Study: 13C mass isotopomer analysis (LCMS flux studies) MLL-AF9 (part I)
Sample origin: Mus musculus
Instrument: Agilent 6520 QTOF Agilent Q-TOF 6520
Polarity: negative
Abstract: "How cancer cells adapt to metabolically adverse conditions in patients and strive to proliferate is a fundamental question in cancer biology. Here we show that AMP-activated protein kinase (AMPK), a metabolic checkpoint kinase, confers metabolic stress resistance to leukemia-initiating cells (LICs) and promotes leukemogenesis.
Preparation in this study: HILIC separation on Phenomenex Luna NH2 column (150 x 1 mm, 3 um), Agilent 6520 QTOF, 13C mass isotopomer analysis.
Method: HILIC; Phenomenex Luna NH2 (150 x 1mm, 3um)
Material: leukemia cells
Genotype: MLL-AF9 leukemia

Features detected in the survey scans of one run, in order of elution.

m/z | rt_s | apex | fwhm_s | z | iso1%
177.022 | 802 | 1.3e3 | 7 | - | -
126.903 | 803 | 1.8e3 | 70 | - | -
326.030 | 803 | 1.7e3 | 8 | - | -
214.913 | 803 | 1.6e3 | 9 | - | -
167.019 | 803 | 1.3e3 | 8 | - | -
502.254 | 803 | 1.2e3 | 20 | - | -
635.230 | 804 | 4.2e3 | 19 | - | -
234.922 | 804 | 3.1e3 | 52 | - | -
276.932 | 804 | 2.5e3 | 13 | - | -
195.033 | 804 | 2.4e3 | 30 | - | -
367.242 | 804 | 2.2e3 | 71 | - | -
637.226 | 804 | 2.2e3 | 12 | 1 | 39
248.077 | 805 | 5.9e3 | 6 | 2 | 30
497.166 | 805 | 5.7e3 | 8 | 1 | 33
559.471 | 805 | 3.2e3 | 13 | 1 | 45
317.097 | 805 | 1.6e3 | 27 | - | -
662.101 | 806 | 1.5e3 | 9 | - | -
209.931 | 806 | 1.5e3 | 11 | - | -
423.094 | 806 | 1.4e3 | 36 | - | -
576.029 | 807 | 2.0e3 | 10 | - | -
720.060 | 807 | 1.8e3 | 9 | 1 | 25
288.066 | 807 | 1.6e3 | 35 | - | -
168.911 | 807 | 1.5e3 | 17 | - | -
401.041 | 807 | 1.2e3 | 15 | - | -
487.278 | 808 | 2.6e3 | 27 | - | -
515.278 | 808 | 1.7e3 | 29 | - | -
389.124 | 808 | 1.6e3 | 35 | - | -
304.061 | 808 | 1.5e3 | 24 | - | -
545.059 | 809 | 3.7e3 | 8 | - | -
487.097 | 809 | 2.5e3 | 11 | 1 | 26
428.025 | 809 | 2.5e3 | 8 | - | -
487.101 | 810 | 2.8e3 | 10 | 1 | 24
596.998 | 810 | 1.9e3 | 9 | - | -
547.096 | 810 | 1.8e3 | 6 | - | -
261.055 | 810 | 1.8e3 | 34 | - | -
465.147 | 810 | 1.8e3 | 11 | - | -
925.510 | 810 | 1.6e3 | 26 | 1 | 50
821.567 | 810 | 1.5e3 | 63 | - | -
515.151 | 810 | 1.3e3 | 18 | 1 | 53
347.092 | 811 | 2.1e3 | 49 | - | -
488.264 | 811 | 1.3e3 | 24 | - | -
274.051 | 812 | 2.8e3 | 49 | - | -
271.102 | 812 | 2.6e3 | 16 | - | -
760.512 | 812 | 1.4e3 | 124 | - | -
390.127 | 812 | 1.3e3 | 27 | - | -
521.108 | 813 | 4.3e3 | 72 | - | -
331.104 | 813 | 2.6e3 | 29 | - | -
260.023 | 813 | 2.4e3 | 10 | - | -
276.047 | 813 | 1.4e3 | 48 | - | -
249.033 | 814 | 4.9e3 | 25 | - | -
513.291 | 815 | 1.5e3 | 31 | - | -
177.026 | 816 | 1.4e3 | 17 | - | -
160.841 | 817 | 3.1e3 | 78 | - | -
637.228 | 817 | 2.0e3 | 56 | - | -
522.111 | 817 | 1.6e3 | 62 | - | -
579.077 | 817 | 1.3e3 | 60 | - | -
805.983 | 818 | 4.0e3 | 4 | - | -
235.180 | 818 | 1.2e3 | 43 | - | -
174.954 | 819 | 2.0e3 | 52 | - | -
338.896 | 820 | 1.5e3 | 52 | - | -
214.913 | 822 | 2.1e3 | 42 | - | -
196.902 | 824 | 1.6e3 | 56 | - | -
329.091 | 825 | 2.0e3 | 68 | - | -
326.034 | 825 | 1.6e3 | 44 | - | -
445.130 | 825 | 1.3e3 | 44 | - | -
810.528 | 826 | 1.7e3 | 202 | - | -
313.907 | 830 | 2.0e3 | 28 | - | -
164.836 | 830 | 1.3e3 | 50 | - | -
513.289 | 830 | 1.2e3 | 10 | - | -
159.844 | 831 | 3.9e3 | 52 | - | -
136.935 | 831 | 3.2e3 | 52 | - | -
288.908 | 831 | 2.5e3 | 47 | - | -
337.897 | 831 | 2.2e3 | 50 | - | -
173.956 | 831 | 1.5e3 | 60 | - | -
177.022 | 831 | 1.3e3 | 11 | - | -
161.841 | 832 | 4.1e3 | 53 | - | -
270.939 | 832 | 2.0e3 | 26 | - | -
465.147 | 833 | 1.7e3 | 22 | - | -
209.933 | 833 | 1.6e3 | 52 | - | -
356.994 | 833 | 1.3e3 | 57 | - | -
331.099 | 834 | 2.4e3 | 14 | - | -
515.279 | 834 | 1.8e3 | 42 | - | -
253.047 | 834 | 1.7e3 | 10 | - | -
163.838 | 834 | 1.5e3 | 45 | - | -
292.890 | 834 | 1.3e3 | 35 | - | -
465.151 | 835 | 1.9e3 | 13 | - | -
380.904 | 835 | 1.7e3 | 69 | - | -
210.932 | 836 | 5.7e3 | 56 | - | -
286.911 | 836 | 4.7e3 | 51 | - | -
311.910 | 836 | 2.4e3 | 52 | - | -
932.445 | 836 | 1.7e3 | 26 | 1 | 94
335.901 | 836 | 1.7e3 | 52 | - | -
260.918 | 837 | 3.6e3 | 68 | - | -
314.905 | 837 | 3.6e3 | 55 | - | -
873.439 | 838 | 1.6e3 | 9 | 2 | 72
233.924 | 839 | 2.6e3 | 52 | - | -
128.898 | 839 | 1.6e3 | 53 | - | -
670.221 | 840 | 4.1e3 | 117 | - | -
635.237 | 840 | 4.0e3 | 51 | - | -
444.235 | 840 | 1.5e3 | 48 | - | -
329.922 | 841 | 2.2e3 | 72 | - | -
198.953 | 841 | 2.0e3 | 37 | - | -
270.938 | 841 | 1.9e3 | 8 | - | -
415.176 | 841 | 1.4e3 | 57 | - | -
316.062 | 841 | 1.4e3 | 70 | - | -
489.270 | 842 | 1.9e3 | 75 | - | -
343.092 | 843 | 4.1e3 | 8 | 1 | 13
932.946 | 843 | 1.8e3 | 20 | 2 | 90
470.254 | 844 | 2.8e3 | 72 | - | -
1086.028 | 844 | 2.2e3 | 20 | 2 | 128
303.077 | 844 | 1.3e3 | 39 | - | -
429.056 | 845 | 3.1e3 | 8 | 1 | 15
488.263 | 845 | 1.3e3 | 53 | - | -
276.931 | 846 | 4.1e3 | 56 | - | -
905.470 | 846 | 2.8e3 | 34 | 1 | 21
195.033 | 846 | 2.5e3 | 45 | - | -
259.920 | 847 | 5.4e3 | 72 | - | -
389.127 | 847 | 1.5e3 | 5 | - | -
148.862 | 848 | 2.7e3 | 75 | - | -
501.262 | 848 | 2.2e3 | 78 | - | -
270.939 | 848 | 1.9e3 | 21 | - | -
911.460 | 848 | 1.6e3 | 27 | 2 | 92
444.131 | 849 | 3.6e3 | 73 | - | -
330.080 | 849 | 1.8e3 | 69 | - | -
654.208 | 849 | 1.3e3 | 20 | - | -
263.005 | 849 | 1.3e3 | 37 | - | -
513.293 | 850 | 1.8e3 | 33 | - | -
173.006 | 850 | 1.6e3 | 26 | - | -
304.066 | 850 | 1.3e3 | 4 | - | -
422.107 | 850 | 1.2e3 | 31 | - | -
345.088 | 851 | 4.2e3 | 73 | - | -
333.104 | 851 | 1.4e3 | 9 | - | -
177.023 | 852 | 1.7e3 | 23 | - | -
529.287 | 852 | 1.7e3 | 51 | - | -
522.110 | 852 | 1.6e3 | 19 | - | -
518.977 | 853 | 3.0e3 | 7 | 1 | 15
143.108 | 853 | 1.6e3 | 15 | - | -
527.282 | 853 | 1.3e3 | 15 | - | -
467.033 | 853 | 1.3e3 | 7 | - | -
1087.533 | 853 | 1.2e3 | 29 | - | -
271.103 | 854 | 5.5e3 | 9 | - | -
171.076 | 854 | 3.7e3 | 14 | - | -
274.051 | 854 | 3.3e3 | 19 | - | -
503.011 | 854 | 2.1e3 | 7 | 1 | 21
458.219 | 854 | 1.3e3 | 68 | - | -
311.095 | 855 | 4.0e3 | 6 | - | -
487.279 | 855 | 3.1e3 | 59 | - | -
272.101 | 855 | 1.5e3 | 5 | - | -
358.156 | 855 | 1.4e3 | 67 | - | -
383.998 | 855 | 1.4e3 | 5 | - | -
271.153 | 856 | 2.3e3 | 11 | - | -
250.058 | 856 | 2.0e3 | 7 | - | -
195.810 | 856 | 1.9e3 | 182 | - | -
389.119 | 856 | 1.8e3 | 19 | - | -
199.803 | 857 | 1.3e3 | 104 | - | -
502.256 | 857 | 1.3e3 | 42 | - | -
248.044 | 858 | 1.6e3 | 19 | - | -
423.092 | 859 | 1.5e3 | 40 | - | -
242.078 | 860 | 5.0e3 | 28 | - | -
171.007 | 860 | 3.4e3 | 7 | - | -
327.030 | 860 | 2.8e3 | 11 | - | -
465.151 | 860 | 1.8e3 | 11 | - | -
472.246 | 860 | 1.7e3 | 73 | - | -
444.238 | 860 | 1.4e3 | 14 | - | -
272.056 | 861 | 4.4e3 | 6 | - | -
388.131 | 861 | 2.9e3 | 72 | - | -
235.181 | 861 | 1.4e3 | 50 | - | -
246.022 | 861 | 1.4e3 | 6 | - | -
147.011 | 862 | 1.4e3 | 26 | - | -
415.175 | 862 | 1.4e3 | 7 | - | -
644.315 | 863 | 5.4e3 | 8 | 2 | 73
347.093 | 863 | 2.2e3 | 25 | - | -
399.051 | 863 | 1.9e3 | 73 | 1 | 33
390.130 | 863 | 1.6e3 | 51 | - | -
372.134 | 863 | 1.5e3 | 70 | - | -
630.300 | 864 | 3.3e3 | 7 | 2 | 69
331.103 | 864 | 2.8e3 | 31 | - | -
261.056 | 864 | 2.1e3 | 33 | - | -
517.268 | 864 | 1.6e3 | 68 | - | -
519.264 | 864 | 1.5e3 | 25 | - | -
460.229 | 864 | 1.3e3 | 33 | - | -
545.284 | 864 | 1.3e3 | 22 | - | -
371.243 | 865 | 3.3e3 | 7 | 1 | 33
486.248 | 865 | 1.7e3 | 90 | - | -
374.141 | 865 | 1.6e3 | 47 | - | -
531.282 | 865 | 1.2e3 | 25 | - | -
469.289 | 866 | 3.0e3 | 6 | - | -
119.034 | 866 | 2.7e3 | 71 | - | -
762.847 | 866 | 1.8e3 | 8 | 2 | 89
331.921 | 866 | 1.7e3 | 18 | - | -
174.988 | 866 | 1.7e3 | 15 | - | -
326.033 | 866 | 1.2e3 | 8 | - | -
435.251 | 867 | 3.8e3 | 7 | 1 | 20
343.212 | 867 | 3.5e3 | 7 | - | -
503.270 | 867 | 2.0e3 | 70 | - | -
930.413 | 867 | 1.4e3 | 7 | - | -
388.968 | 868 | 1.4e3 | 5 | - | -
621.294 | 868 | 1.4e3 | 7 | - | -
417.211 | 869 | 3.1e3 | 7 | - | -
320.091 | 869 | 2.3e3 | 7 | - | -
329.198 | 869 | 1.7e3 | 5 | - | -
171.079 | 869 | 1.4e3 | 11 | - | -
776.384 | 869 | 1.3e3 | 7 | - | -
421.272 | 870 | 1.7e3 | 9 | - | -
403.194 | 870 | 1.7e3 | 12 | - | -
437.267 | 871 | 5.5e3 | 12 | 1 | 24
859.372 | 871 | 2.5e3 | 7 | 1 | 45
702.339 | 871 | 2.5e3 | 8 | 1 | 35
913.403 | 871 | 2.3e3 | 9 | 1 | 46
193.098 | 871 | 1.6e3 | 9 | - | -
716.323 | 871 | 1.6e3 | 5 | 1 | 46
177.032 | 872 | 5.8e3 | 15 | - | -
640.140 | 872 | 4.5e3 | 8 | 1 | 29
315.181 | 872 | 3.3e3 | 13 | - | -
796.227 | 872 | 2.6e3 | 9 | 1 | 41
913.391 | 872 | 2.5e3 | 9 | - | -
141.066 | 872 | 2.3e3 | 16 | - | -
473.239 | 872 | 1.7e3 | 11 | - | -
887.345 | 872 | 1.5e3 | 15 | 1 | 41
429.228 | 872 | 1.4e3 | 9 | - | -
155.082 | 873 | 4.3e3 | 13 | - | -
198.087 | 873 | 3.8e3 | 11 | - | -
184.108 | 873 | 2.8e3 | 16 | - | -
199.074 | 873 | 2.4e3 | 12 | - | -
216.096 | 873 | 1.7e3 | 13 | - | -
415.209 | 873 | 1.3e3 | 7 | - | -
603.279 | 873 | 1.2e3 | 9 | - | -
366.041 | 874 | 5.5e3 | 13 | 1 | 25
210.088 | 874 | 4.6e3 | 13 | - | -
153.066 | 874 | 3.5e3 | 13 | - | -
179.045 | 874 | 3.2e3 | 14 | - | -
311.091 | 874 | 3.2e3 | 21 | - | -
673.090 | 874 | 2.3e3 | 15 | 1 | 29
406.188 | 874 | 2.1e3 | 6 | - | -
167.043 | 874 | 2.0e3 | 13 | - | -
372.211 | 874 | 1.9e3 | 7 | - | -
958.189 | 874 | 1.8e3 | 10 | 1 | 37
980.166 | 874 | 1.7e3 | 8 | 1 | 37
410.051 | 874 | 1.6e3 | 11 | - | -
238.080 | 874 | 1.5e3 | 16 | - | -
423.287 | 875 | 5.0e3 | 14 | 1 | 29
197.056 | 875 | 3.5e3 | 14 | - | -
127.051 | 875 | 2.1e3 | 17 | - | -
167.047 | 875 | 1.9e3 | 9 | - | -
411.186 | 875 | 1.5e3 | 11 | - | -
99.057 | 875 | 1.4e3 | 12 | - | -
301.167 | 875 | 1.3e3 | 7 | - | -
359.179 | 876 | 2.1e3 | 7 | - | -
181.061 | 876 | 2.0e3 | 9 | - | -
657.122 | 876 | 1.6e3 | 13 | - | -
262.084 | 876 | 1.5e3 | 10 | - | -
432.186 | 876 | 1.5e3 | 6 | - | -
375.169 | 876 | 1.4e3 | 9 | - | -
643.293 | 877 | 3.1e3 | 9 | 1 | 41
526.165 | 877 | 1.9e3 | 9 | - | -
917.476 | 877 | 1.4e3 | 27 | - | -
485.040 | 877 | 1.3e3 | 9 | - | -
628.295 | 878 | 2.4e3 | 9 | 1 | 52
78.959 | 878 | 2.2e3 | 14 | - | -
469.074 | 878 | 1.8e3 | 8 | - | -
470.247 | 878 | 1.6e3 | 10 | - | -
356.051 | 879 | 4.3e3 | 6 | - | -
358.198 | 879 | 3.6e3 | 10 | - | -
283.263 | 879 | 2.3e3 | 59 | - | -
197.968 | 879 | 1.3e3 | 13 | - | -
615.262 | 880 | 5.4e3 | 7 | - | -
344.179 | 880 | 3.4e3 | 6 | - | -
635.236 | 880 | 2.6e3 | 7 | - | -
585.249 | 880 | 2.5e3 | 6 | 1 | 35
418.167 | 880 | 1.3e3 | 9 | - | -
458.223 | 881 | 2.7e3 | 11 | - | -
330.165 | 881 | 2.5e3 | 6 | - | -
325.166 | 881 | 1.8e3 | 14 | - | -
760.512 | 881 | 1.4e3 | 90 | - | -
229.087 | 882 | 2.8e3 | 5 | - | -
243.098 | 882 | 2.6e3 | 8 | - | -
304.060 | 882 | 1.6e3 | 8 | - | -
196.107 | 882 | 1.4e3 | 16 | - | -
417.189 | 882 | 1.4e3 | 9 | - | -
356.176 | 882 | 1.4e3 | 6 | - | -
403.181 | 882 | 1.4e3 | 9 | - | -
459.218 | 882 | 1.3e3 | 9 | - | -
202.069 | 882 | 1.3e3 | 4 | - | -
257.927 | 883 | 3.6e3 | 12 | - | -
1085.549 | 883 | 3.1e3 | 10 | 2 | 122
227.104 | 883 | 3.0e3 | 9 | - | -
316.148 | 883 | 2.9e3 | 9 | - | -
346.160 | 883 | 2.2e3 | 7 | - | -
660.132 | 883 | 1.8e3 | 6 | - | -
387.185 | 883 | 1.6e3 | 8 | - | -
567.295 | 884 | 5.5e3 | 7 | 1 | 41
302.133 | 884 | 3.8e3 | 9 | - | -
253.072 | 884 | 2.5e3 | 5 | - | -
130.086 | 884 | 1.9e3 | 8 | - | -
502.227 | 884 | 1.9e3 | 6 | - | -
544.242 | 884 | 1.6e3 | 6 | - | -
543.250 | 884 | 1.5e3 | 5 | - | -
390.143 | 884 | 1.3e3 | 9 | - | -
356.048 | 885 | 4.9e3 | 13 | - | -
227.101 | 885 | 3.2e3 | 7 | - | -
359.154 | 885 | 3.1e3 | 6 | - | -
373.168 | 885 | 2.6e3 | 11 | - | -
320.079 | 885 | 2.3e3 | 17 | - | -
145.093 | 885 | 1.8e3 | 18 | - | -
364.144 | 885 | 1.6e3 | 7 | - | -
285.097 | 885 | 1.4e3 | 93 | - | -
415.177 | 885 | 1.4e3 | 5 | - | -
248.041 | 885 | 1.3e3 | 10 | - | -
174.989 | 885 | 1.2e3 | 18 | - | -
235.177 | 885 | 1.2e3 | 9 | - | -
136.891 | 886 | 1.8e3 | 28 | - | -
406.155 | 886 | 1.6e3 | 19 | - | -
333.127 | 886 | 1.3e3 | 7 | - | -
251.057 | 887 | 3.0e3 | 8 | - | -
288.118 | 887 | 2.9e3 | 9 | - | -
240.097 | 887 | 2.7e3 | 20 | - | -
392.143 | 887 | 2.4e3 | 8 | - | -
351.102 | 887 | 1.7e3 | 14 | - | -
472.236 | 887 | 1.4e3 | 22 | - | -
405.155 | 888 | 2.7e3 | 189 | - | -
239.058 | 888 | 1.7e3 | 9 | - | -
243.157 | 889 | 1.7e3 | 13 | - | -
374.147 | 889 | 1.7e3 | 12 | - | -
356.141 | 889 | 1.5e3 | 7 | - | -
386.018 | 889 | 1.2e3 | 9 | - | -
235.181 | 889 | 1.2e3 | 17 | - | -
273.115 | 890 | 3.1e3 | 5 | - | -
177.030 | 890 | 2.2e3 | 20 | - | -
431.182 | 890 | 1.6e3 | 10 | 1 | 40
345.095 | 891 | 3.9e3 | 11 | - | -
134.893 | 891 | 3.7e3 | 86 | - | -
327.029 | 891 | 2.1e3 | 27 | - | -
465.154 | 891 | 1.8e3 | 29 | - | -
358.130 | 892 | 3.8e3 | 5 | - | -
372.137 | 892 | 2.9e3 | 11 | - | -
388.131 | 892 | 2.2e3 | 19 | - | -
115.076 | 892 | 2.0e3 | 34 | - | -
305.083 | 892 | 1.7e3 | 9 | - | -
501.261 | 892 | 1.6e3 | 35 | - | -
360.142 | 892 | 1.6e3 | 6 | - | -
415.171 | 892 | 1.3e3 | 13 | - | -
345.088 | 893 | 3.2e3 | 19 | - | -
288.070 | 893 | 2.6e3 | 14 | - | -
788.330 | 893 | 1.8e3 | 7 | 2 | 63
145.096 | 893 | 1.8e3 | 13 | - | -
311.095 | 893 | 1.7e3 | 7 | - | -
347.102 | 893 | 1.7e3 | 10 | - | -
380.905 | 893 | 1.5e3 | 33 | - | -
333.112 | 893 | 1.5e3 | 9 | - | -
263.005 | 893 | 1.4e3 | 42 | - | -
225.046 | 893 | 1.3e3 | 11 | - | -
227.092 | 894 | 4.3e3 | 5 | - | -
279.097 | 894 | 3.5e3 | 8 | - | -
289.096 | 894 | 2.7e3 | 9 | - | -
389.122 | 894 | 1.8e3 | 13 | - | -
171.137 | 894 | 1.5e3 | 59 | - | -
303.101 | 894 | 1.5e3 | 6 | - | -
244.116 | 894 | 1.4e3 | 7 | - | -
211.028 | 894 | 1.3e3 | 6 | - | -
330.126 | 894 | 1.2e3 | 4 | - | -
367.240 | 894 | 1.2e3 | 15 | - | -
249.033 | 895 | 4.6e3 | 16 | - | -
228.092 | 895 | 2.8e3 | 7 | - | -
185.057 | 895 | 2.4e3 | 11 | - | -
304.061 | 895 | 1.7e3 | 13 | - | -
290.091 | 895 | 1.7e3 | 9 | - | -
679.151 | 895 | 1.4e3 | 8 | - | -
423.093 | 895 | 1.3e3 | 15 | - | -
399.047 | 896 | 3.9e3 | 11 | - | -
312.907 | 896 | 3.5e3 | 29 | 1 | 27
332.914 | 896 | 3.3e3 | 26 | - | -
157.085 | 896 | 2.2e3 | 6 | - | -
271.156 | 896 | 1.9e3 | 19 | - | -
489.270 | 896 | 1.6e3 | 57 | - | -
315.041 | 897 | 4.1e3 | 9 | - | -
331.108 | 897 | 2.2e3 | 14 | - | -
317.101 | 897 | 1.8e3 | 10 | - | -
301.154 | 897 | 1.6e3 | 5 | - | -
213.085 | 897 | 1.4e3 | 9 | - | -
202.072 | 897 | 1.3e3 | 9 | - | -
450.168 | 897 | 1.3e3 | 7 | - | -
260.088 | 898 | 4.2e3 | 10 | - | -
291.083 | 898 | 2.9e3 | 10 | - | -
201.071 | 898 | 2.5e3 | 7 | - | -
331.917 | 898 | 2.0e3 | 43 | - | -
145.091 | 898 | 1.9e3 | 7 | - | -
407.151 | 898 | 1.8e3 | 9 | - | -
513.292 | 898 | 1.5e3 | 25 | - | -
160.840 | 899 | 2.4e3 | 34 | - | -
635.237 | 899 | 2.3e3 | 15 | - | -
127.051 | 899 | 2.0e3 | 14 | - | -
515.280 | 899 | 1.7e3 | 11 | - | -
199.072 | 899 | 1.5e3 | 11 | - | -
390.128 | 899 | 1.4e3 | 17 | - | -
146.044 | 900 | 4.0e3 | 9 | - | -
359.119 | 900 | 2.3e3 | 9 | - | -
201.110 | 900 | 1.8e3 | 10 | - | -
330.069 | 900 | 1.6e3 | 7 | - | -
472.243 | 900 | 1.4e3 | 14 | - | -
198.953 | 900 | 1.3e3 | 30 | - | -
